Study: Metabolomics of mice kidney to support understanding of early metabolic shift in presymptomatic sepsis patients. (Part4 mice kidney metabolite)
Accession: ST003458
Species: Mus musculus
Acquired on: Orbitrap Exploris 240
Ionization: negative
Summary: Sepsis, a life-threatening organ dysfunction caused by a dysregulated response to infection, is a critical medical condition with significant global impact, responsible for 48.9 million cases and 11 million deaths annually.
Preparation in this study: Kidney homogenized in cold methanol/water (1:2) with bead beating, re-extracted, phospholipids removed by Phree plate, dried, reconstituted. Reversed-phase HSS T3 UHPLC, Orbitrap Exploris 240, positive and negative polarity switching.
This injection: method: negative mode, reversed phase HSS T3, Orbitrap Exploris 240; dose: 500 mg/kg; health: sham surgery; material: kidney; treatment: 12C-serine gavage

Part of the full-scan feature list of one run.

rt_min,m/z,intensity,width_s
6.07,820.721,7.6e4,3
6.07,422.192,6.8e4,3
6.07,473.187,6.7e4,4
6.07,375.968,6.1e4,3
6.07,393.075,6.0e4,3
6.07,351.029,5.8e4,3
6.08,171.012,1.2e5,3
6.08,346.102,5.6e4,4
6.09,334.144,3.4e5,3
6.09,423.037,1.3e5,3
6.09,448.137,9.7e4,4
6.09,413.008,9.5e4,3
6.09,770.417,9.2e4,3
6.09,378.039,7.8e4,3
6.09,212.002,7.2e4,3
6.11,302.172,2.9e5,3
6.11,375.171,9.0e4,3
6.11,318.149,9.0e4,3
6.11,416.165,8.8e4,3
6.11,684.332,8.4e4,3
6.11,387.189,8.1e4,3
6.11,602.261,6.9e4,3
6.11,457.242,5.7e4,3
6.12,444.196,2.8e5,3
6.12,354.021,2.5e5,3
6.12,357.251,1.7e5,3
6.12,548.207,1.7e5,2
6.12,356.018,1.6e5,3
6.12,329.081,1.5e5,6
6.12,355.028,1.5e5,5
6.12,558.237,1.3e5,3
6.12,475.011,6.7e4,3
6.12,328.073,5.9e4,5
6.12,505.231,5.9e4,3
6.12,331.081,5.5e4,2
6.12,345.125,5.1e4,5
6.13,221.093,3.9e5,3
6.13,674.343,1.8e5,3
6.13,599.316,1.5e5,3
6.13,329.183,1.1e5,3
